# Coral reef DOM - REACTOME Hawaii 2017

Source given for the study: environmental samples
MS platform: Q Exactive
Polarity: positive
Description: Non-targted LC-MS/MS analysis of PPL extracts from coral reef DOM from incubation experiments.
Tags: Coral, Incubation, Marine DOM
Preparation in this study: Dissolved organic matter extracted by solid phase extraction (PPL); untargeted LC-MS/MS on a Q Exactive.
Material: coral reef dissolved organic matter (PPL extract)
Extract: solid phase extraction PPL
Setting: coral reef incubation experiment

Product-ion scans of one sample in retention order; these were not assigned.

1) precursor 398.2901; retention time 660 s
++++ [> 60 %]: 117.055 | +++ [25–60 %]: 255.123 | ++ [5–25 %]: 85.101 121.065 133.065 149.096 177.091 | + [≤ 5 %]: 87.044 105.070 121.101 135.081 149.060 165.092 247.206 398.296

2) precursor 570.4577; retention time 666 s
++++ [> 60 %]: 89.060 | +++ [25–60 %]: 133.086 | ++ [5–25 %]: 496.033

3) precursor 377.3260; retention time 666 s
++++ [> 60 %]: 89.060 | +++ [25–60 %]: 133.086 | ++ [5–25 %]: 85.101 107.070 177.112 195.123 | + [≤ 5 %]: 81.070 83.086 87.044 97.101 111.117 114.864 129.018 151.096 156.139 185.080 221.768 377.328

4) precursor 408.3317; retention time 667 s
++++ [> 60 %]: 89.060 195.123 | +++ [25–60 %]: 133.086 363.310 | ++ [5–25 %]: 85.101 107.070 117.054 151.097 177.112 | + [≤ 5 %]: 97.101 111.117 117.091 169.080 185.989 223.118 253.853 257.247 391.301

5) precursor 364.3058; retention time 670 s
++++ [> 60 %]: 117.055 | ++ [5–25 %]: 85.101 89.060 151.097 179.091 364.301 | + [≤ 5 %]: 87.044 103.075 119.070 155.004 188.035 319.286 347.280

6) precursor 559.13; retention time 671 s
++++ [> 60 %]: 559.131 | ++ [5–25 %]: 91.057 224.066 225.061 287.005 288.009 302.059 358.068 359.067 360.066 | + [≤ 5 %]: 93.054 226.063 301.061 303.056 357.069 358.816 374.100 376.432

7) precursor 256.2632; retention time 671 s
++++ [> 60 %]: 256.264 | ++ [5–25 %]: 88.076 89.060 133.086 239.148 | + [≤ 5 %]: 102.092

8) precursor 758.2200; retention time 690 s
++++ [> 60 %]: 299.061 | +++ [25–60 %]: 91.057 167.056 359.029 | ++ [5–25 %]: 149.045 221.084 225.043 239.095 281.050 285.009 344.976 355.070 415.036 429.089 503.107 | + [≤ 5 %]: 227.022 283.029 447.347

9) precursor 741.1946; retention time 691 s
++++ [> 60 %]: 299.062 | +++ [25–60 %]: 91.057 167.055 359.030 | ++ [5–25 %]: 149.045 225.043 239.095 281.052 283.029 285.010 342.996 344.978 355.070 415.036 | + [≤ 5 %]: 76.000 246.099 276.921

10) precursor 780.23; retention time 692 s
++++ [> 60 %]: 91.057 357.069 | +++ [25–60 %]: 167.056 223.064 285.009 287.007 299.059 300.062 301.058 355.070 356.071 359.028 361.026 | ++ [5–25 %]: 225.043 286.009 358.068 360.029 431.087

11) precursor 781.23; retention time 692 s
++++ [> 60 %]: 91.057 301.059 357.071 | +++ [25–60 %]: 223.064 285.009 287.008 299.059 300.062 302.061 355.071 356.069 358.066 360.028 361.027 362.028 | ++ [5–25 %]: 225.042 286.009 288.006

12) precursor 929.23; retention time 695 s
++++ [> 60 %]: 929.226 | ++ [5–25 %]: 91.057 167.056 285.010 299.060 356.070 357.069 358.070 361.029 | + [≤ 5 %]: 92.057 287.006 294.168 300.062 301.058 355.072 362.028 430.895 556.889

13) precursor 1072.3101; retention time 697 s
++++ [> 60 %]: 285.009 299.061 355.070 359.029 | +++ [25–60 %]: 91.057 167.056 429.089 | ++ [5–25 %]: 149.045 223.065 225.043 239.094 268.978 281.049 303.018 371.103 373.082 415.037 746.574

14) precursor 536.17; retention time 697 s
++++ [> 60 %]: 299.061 | +++ [25–60 %]: 167.055 | ++ [5–25 %]: 91.057 149.045 239.095 281.050 283.030 344.977 359.029 415.037 | + [≤ 5 %]: 221.084 223.064 225.043 227.022 266.999 297.082 447.347 503.107

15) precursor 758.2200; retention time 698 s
++++ [> 60 %]: 299.061 | +++ [25–60 %]: 91.057 167.056 359.029 | ++ [5–25 %]: 149.045 221.083 225.043 239.094 281.050 285.010 344.978 355.072 415.037 429.089 | + [≤ 5 %]: 283.029 341.018 419.202 524.659

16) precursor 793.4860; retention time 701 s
++++ [> 60 %]: 793.484 | ++ [5–25 %]: 97.029 491.260 526.872 539.443 543.289 | + [≤ 5 %]: 98.063 173.179 210.119 242.288 326.170 447.746 550.322

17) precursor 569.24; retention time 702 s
++++ [> 60 %]: 91.057 237.079 299.061 300.062 356.071 | +++ [25–60 %]: 167.056 223.064 238.080 285.009 286.010 355.070 569.243 | ++ [5–25 %]: 224.064 225.043 226.043 360.029 372.102 416.038

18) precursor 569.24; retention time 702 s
++++ [> 60 %]: 237.079 299.061 300.062 356.071 | +++ [25–60 %]: 91.057 167.056 223.064 238.080 285.009 286.010 355.070 569.243 | ++ [5–25 %]: 224.064 225.043 345.977 360.029 372.102 416.037

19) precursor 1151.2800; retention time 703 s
++++ [> 60 %]: 91.057 1151.285 | +++ [25–60 %]: 167.056 285.008 299.061 300.061 301.059 355.068 356.070 357.068 358.068 359.029 360.028 361.027 | ++ [5–25 %]: 93.054 286.009 287.007 362.027

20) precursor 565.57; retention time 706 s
++++ [> 60 %]: 282.279 310.310 | +++ [25–60 %]: 281.295 309.326 | ++ [5–25 %]: 299.306 327.337 565.567 | + [≤ 5 %]: 100.932 111.007 452.897

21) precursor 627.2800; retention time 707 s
++++ [> 60 %]: 355.070 356.071 627.285 | +++ [25–60 %]: 91.057 237.079 238.080 285.009 299.062 | ++ [5–25 %]: 167.055 181.072 239.095 240.096 268.979 286.009 300.062 373.081 374.080 419.996

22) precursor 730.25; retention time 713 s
++++ [> 60 %]: 467.103 468.102 542.122 | +++ [25–60 %]: 285.037 286.038 541.121 | ++ [5–25 %]: 91.057 137.000 154.943 167.056 211.021 223.064 225.045 285.009 355.073 359.027 359.124 361.024

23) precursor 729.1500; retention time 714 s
++++ [> 60 %]: 467.102 541.121 | +++ [25–60 %]: 285.038 | ++ [5–25 %]: 91.057 137.000 | + [≤ 5 %]: 211.019 320.192 356.069 404.728 497.145 524.934

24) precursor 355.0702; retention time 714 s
++++ [> 60 %]: 91.057 285.010 355.070 | ++ [5–25 %]: 82.945 90.977 158.965 268.978 303.020 | + [≤ 5 %]: 87.058 287.161

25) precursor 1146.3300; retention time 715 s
++++ [> 60 %]: 91.057 285.009 299.061 355.070 359.029 | +++ [25–60 %]: 167.055 429.089 | ++ [5–25 %]: 223.063 225.043 239.095 268.978 281.050 283.031 303.020 344.978 371.101 373.080 447.345

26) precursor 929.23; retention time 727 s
++++ [> 60 %]: 929.227 | ++ [5–25 %]: 91.057 285.010 287.007 356.069 357.068 358.069 | + [≤ 5 %]: 149.043 167.056 225.043 299.060 301.060 318.201 355.073 360.028 363.022 477.113 619.852

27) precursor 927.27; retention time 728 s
++++ [> 60 %]: 91.057 355.070 | +++ [25–60 %]: 167.055 285.009 299.061 300.063 356.072 357.068 359.029 360.031 361.027 | ++ [5–25 %]: 225.043 286.009 287.006 301.058 358.068 430.089 447.348

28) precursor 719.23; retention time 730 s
++++ [> 60 %]: 91.057 237.079 | +++ [25–60 %]: 238.080 239.076 285.008 286.008 287.007 299.059 300.062 301.058 355.069 356.071 357.069 358.069 359.028 360.028 361.027 432.089

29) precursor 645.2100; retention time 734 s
++++ [> 60 %]: 91.057 237.080 356.071 357.068 358.069 | +++ [25–60 %]: 238.080 239.076 285.009 286.009 287.007 300.062 301.059 302.060 355.070 361.028 362.026 | ++ [5–25 %]: 288.007 299.059

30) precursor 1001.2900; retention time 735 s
++++ [> 60 %]: 91.057 | +++ [25–60 %]: 167.055 285.009 286.010 299.061 300.062 355.070 356.071 357.068 359.029 360.029 361.027 | ++ [5–25 %]: 149.045 225.043 287.007 301.059 358.070 430.091

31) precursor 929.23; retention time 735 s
++++ [> 60 %]: 929.227 | ++ [5–25 %]: 91.057 167.056 285.011 286.010 287.007 299.061 300.063 301.060 356.072 357.069 358.070 361.028 362.029 431.090 | + [≤ 5 %]: 93.054 355.070 447.345

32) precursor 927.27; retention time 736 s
++++ [> 60 %]: 91.057 | +++ [25–60 %]: 167.056 285.009 299.061 300.062 355.070 356.071 357.069 359.029 360.029 361.026 | ++ [5–25 %]: 223.064 225.043 286.010 287.007 301.059 358.069 362.027

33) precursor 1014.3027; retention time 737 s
++++ [> 60 %]: 91.057 237.079 285.009 299.061 355.070 | +++ [25–60 %]: 167.056 238.080 300.062 356.072 357.068 359.029 360.030 361.028 | ++ [5–25 %]: 225.043 268.978 286.009 287.007 301.059

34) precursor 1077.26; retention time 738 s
++++ [> 60 %]: 91.057 1077.260 | +++ [25–60 %]: 167.055 285.009 286.010 287.007 299.061 300.062 301.059 355.071 356.071 357.068 359.028 360.030 361.028 | ++ [5–25 %]: 149.045 288.006 358.069

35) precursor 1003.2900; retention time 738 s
++++ [> 60 %]: 91.057 357.068 | +++ [25–60 %]: 167.056 285.008 286.009 287.007 299.061 300.063 301.059 355.071 356.071 358.069 359.029 360.028 361.027 362.026 | ++ [5–25 %]: 225.043 302.059

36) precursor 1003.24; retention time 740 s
++++ [> 60 %]: 1003.246 | +++ [25–60 %]: 91.057 | ++ [5–25 %]: 167.056 225.043 285.008 287.008 299.061 300.063 301.060 355.070 356.070 357.069 358.069 359.027 360.030 361.027 362.029 431.089

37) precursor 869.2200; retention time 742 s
++++ [> 60 %]: 869.223 | +++ [25–60 %]: 91.057 | ++ [5–25 %]: 237.080 238.081 239.076 285.009 301.059 355.073 356.068 357.067 358.069 361.026 | + [≤ 5 %]: 167.056 372.100 436.782 548.646 625.476 864.606

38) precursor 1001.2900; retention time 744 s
++++ [> 60 %]: 91.057 | +++ [25–60 %]: 167.056 285.009 286.010 299.061 300.062 355.070 356.071 357.066 359.030 360.028 361.027 | ++ [5–25 %]: 149.045 223.064 225.043 301.061 358.072 372.103

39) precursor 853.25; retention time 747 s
++++ [> 60 %]: 91.057 | +++ [25–60 %]: 285.009 286.010 287.007 299.061 300.061 301.059 355.070 356.071 357.068 358.069 359.029 360.029 361.026 | ++ [5–25 %]: 167.055 223.064 225.043 362.027

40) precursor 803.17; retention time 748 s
++++ [> 60 %]: 467.102 541.121 | +++ [25–60 %]: 359.058 | ++ [5–25 %]: 137.001 211.020 285.038 | + [≤ 5 %]: 91.057 91.930 158.964 170.858 226.951 280.093 280.942 299.060 586.466 615.139

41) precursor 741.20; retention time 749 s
++++ [> 60 %]: 299.061 | +++ [25–60 %]: 91.057 167.055 359.029 | ++ [5–25 %]: 149.045 225.043 239.095 281.051 283.030 344.978 355.071 415.036 | + [≤ 5 %]: 107.888 221.085 285.010 447.347 628.013

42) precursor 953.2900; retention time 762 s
++++ [> 60 %]: 541.122 543.120 | +++ [25–60 %]: 542.123 | ++ [5–25 %]: 91.057 137.000 211.020 433.078 434.077 435.074 467.102 468.102 469.099 615.137 616.142 617.137 | + [≤ 5 %]: 299.062 355.070 543.036

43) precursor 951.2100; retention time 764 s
++++ [> 60 %]: 541.121 | ++ [5–25 %]: 91.057 137.001 211.019 285.038 299.060 355.072 356.069 359.023 433.076 467.103 615.139 | + [≤ 5 %]: 167.055 285.009 360.029 429.091 430.089 507.094

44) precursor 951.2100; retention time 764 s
++++ [> 60 %]: 541.121 | ++ [5–25 %]: 91.057 137.001 211.019 299.062 355.070 356.070 359.021 433.076 467.102 615.141 | + [≤ 5 %]: 167.055 285.008 285.038 359.062 360.029 430.088 507.095

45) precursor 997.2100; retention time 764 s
++++ [> 60 %]: 541.121 | +++ [25–60 %]: 433.076 | ++ [5–25 %]: 137.001 211.019 467.103 507.093 615.141 929.229 | + [≤ 5 %]: 285.038 359.057 575.392 586.702

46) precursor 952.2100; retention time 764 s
++++ [> 60 %]: 541.121 542.122 | ++ [5–25 %]: 91.057 137.000 211.019 285.009 285.038 299.061 355.071 359.028 429.089 433.076 434.076 467.102 468.103 508.095 615.141 616.143

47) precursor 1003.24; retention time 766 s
++++ [> 60 %]: 1003.243 | +++ [25–60 %]: 91.057 | ++ [5–25 %]: 167.056 285.011 286.009 287.008 299.061 300.062 301.060 355.071 356.071 357.070 358.069 359.027 360.029 361.027 362.025 431.088

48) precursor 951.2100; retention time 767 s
++++ [> 60 %]: 541.121 | +++ [25–60 %]: 467.104 | ++ [5–25 %]: 91.057 211.020 355.070 433.076 507.094 615.138 | + [≤ 5 %]: 137.000 285.009 285.037 299.063 300.061 356.073 359.023 359.063 360.030 430.088

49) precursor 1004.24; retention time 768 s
++++ [> 60 %]: 1004.245 | ++ [5–25 %]: 91.057 299.062 301.058 356.071 357.070 358.068 | + [≤ 5 %]: 223.064 224.238 285.008 287.008 289.058 300.062 323.110 355.071 361.027 428.132 431.092

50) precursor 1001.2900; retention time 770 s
++++ [> 60 %]: 91.057 355.070 | +++ [25–60 %]: 167.056 285.009 299.061 300.062 356.071 357.069 359.029 360.031 361.027 | ++ [5–25 %]: 223.064 225.043 286.009 287.007 301.060 371.101 430.089

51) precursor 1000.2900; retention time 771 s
++++ [> 60 %]: 91.057 285.009 299.061 355.070 359.028 | +++ [25–60 %]: 167.056 225.043 | ++ [5–25 %]: 223.064 286.010 287.006 300.061 301.058 356.070 357.068 360.029 361.025 371.102 429.087

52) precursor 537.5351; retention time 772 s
++++ [> 60 %]: 282.279 | +++ [25–60 %]: 281.295 | ++ [5–25 %]: 299.305 537.535

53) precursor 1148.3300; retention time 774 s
++++ [> 60 %]: 91.057 285.009 299.061 355.070 359.029 | +++ [25–60 %]: 167.055 356.072 357.068 | ++ [5–25 %]: 149.045 225.043 239.095 286.009 287.006 300.061 301.061 360.030 361.027 429.088

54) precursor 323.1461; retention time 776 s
++++ [> 60 %]: 323.146 | ++ [5–25 %]: 98.984 251.125 | + [≤ 5 %]: 274.215

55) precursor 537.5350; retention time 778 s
++++ [> 60 %]: 282.279 | +++ [25–60 %]: 281.295 | ++ [5–25 %]: 299.305 537.536

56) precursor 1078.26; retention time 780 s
++++ [> 60 %]: 1078.265 | +++ [25–60 %]: 91.057 | ++ [5–25 %]: 167.056 287.007 299.061 301.058 355.071 357.069 358.066 359.068 361.026 362.027 | + [≤ 5 %]: 225.043 270.980 288.008 300.063 302.059 356.069

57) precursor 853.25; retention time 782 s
++++ [> 60 %]: 91.057 355.071 356.071 | +++ [25–60 %]: 167.056 285.009 286.010 287.007 299.061 300.060 301.059 357.068 358.067 359.029 360.028 361.027 | ++ [5–25 %]: 223.064 362.027 372.100

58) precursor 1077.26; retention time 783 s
++++ [> 60 %]: 1077.263 | ++ [5–25 %]: 91.057 167.055 285.008 286.008 299.061 356.070 357.067 358.069 360.029 361.026 | + [≤ 5 %]: 225.044 287.006 300.061 301.060 355.071 359.026 447.351

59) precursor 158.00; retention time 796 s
++++ [> 60 %]: 125.003 | +++ [25–60 %]: 97.008 106.992 | ++ [5–25 %]: 78.997 87.044 111.968 | + [≤ 5 %]: 86.060 129.979 148.018 158.003

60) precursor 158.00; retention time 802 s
++++ [> 60 %]: 125.003 | +++ [25–60 %]: 97.008 106.992 | ++ [5–25 %]: 78.997 | + [≤ 5 %]: 87.044 111.968 129.979 130.008 148.019 158.004

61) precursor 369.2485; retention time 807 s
++++ [> 60 %]: 83.049 | +++ [25–60 %]: 127.076 141.091 | ++ [5–25 %]: 81.070 85.065 87.044 99.044 101.060 129.091 159.102 | + [≤ 5 %]: 79.975 152.830

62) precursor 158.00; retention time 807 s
++++ [> 60 %]: 125.003 | +++ [25–60 %]: 97.008 106.992 | ++ [5–25 %]: 78.997 | + [≤ 5 %]: 87.044 111.968 129.979 148.019 158.004

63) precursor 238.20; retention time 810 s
++++ [> 60 %]: 84.960 | +++ [25–60 %]: 102.970 214.922 219.898 | ++ [5–25 %]: 76.072 78.997 113.106 117.091 210.988

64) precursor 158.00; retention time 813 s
++++ [> 60 %]: 125.003 | +++ [25–60 %]: 97.008 106.992 | ++ [5–25 %]: 78.997 | + [≤ 5 %]: 102.091 111.968 129.979 148.019

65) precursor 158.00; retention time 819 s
++++ [> 60 %]: 125.003 | +++ [25–60 %]: 97.008 106.992 | ++ [5–25 %]: 78.997 | + [≤ 5 %]: 87.044 111.968 129.979 130.008 148.019

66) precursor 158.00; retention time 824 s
++++ [> 60 %]: 125.003 | +++ [25–60 %]: 97.008 106.992 | ++ [5–25 %]: 78.997 | + [≤ 5 %]: 87.044 111.968 129.979 158.003

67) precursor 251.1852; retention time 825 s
++++ [> 60 %]: 117.091 | ++ [5–25 %]: 175.133 232.929 251.186

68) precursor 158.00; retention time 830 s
++++ [> 60 %]: 125.003 | +++ [25–60 %]: 97.008 106.992 | ++ [5–25 %]: 78.997 | + [≤ 5 %]: 111.968 129.979 148.018 158.003

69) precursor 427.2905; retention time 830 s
++++ [> 60 %]: 83.049 | +++ [25–60 %]: 127.076 | ++ [5–25 %]: 81.070 85.065 87.044 101.060 117.091 129.091 141.091 | + [≤ 5 %]: 99.044 159.102 217.145 292.946 351.237 427.290

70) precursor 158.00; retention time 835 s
++++ [> 60 %]: 125.003 | +++ [25–60 %]: 97.008 106.992 | ++ [5–25 %]: 78.997 | + [≤ 5 %]: 111.969 129.979 148.019 158.003

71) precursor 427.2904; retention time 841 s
++++ [> 60 %]: 83.049 | +++ [25–60 %]: 127.076 | ++ [5–25 %]: 81.070 87.044 101.060 129.091 141.091 159.102 | + [≤ 5 %]: 99.044 109.065 162.995 172.797 217.143 293.195 356.356 427.292

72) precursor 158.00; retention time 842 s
++++ [> 60 %]: 125.003 | +++ [25–60 %]: 97.008 106.992 | ++ [5–25 %]: 78.997 | + [≤ 5 %]: 111.968 129.979 130.008 148.018 158.003

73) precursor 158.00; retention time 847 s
++++ [> 60 %]: 125.003 | +++ [25–60 %]: 97.008 106.992 | ++ [5–25 %]: 78.997 | + [≤ 5 %]: 111.968 158.004

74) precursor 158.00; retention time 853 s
++++ [> 60 %]: 125.003 | +++ [25–60 %]: 97.008 106.992 | ++ [5–25 %]: 78.997 | + [≤ 5 %]: 111.968 148.019 158.003
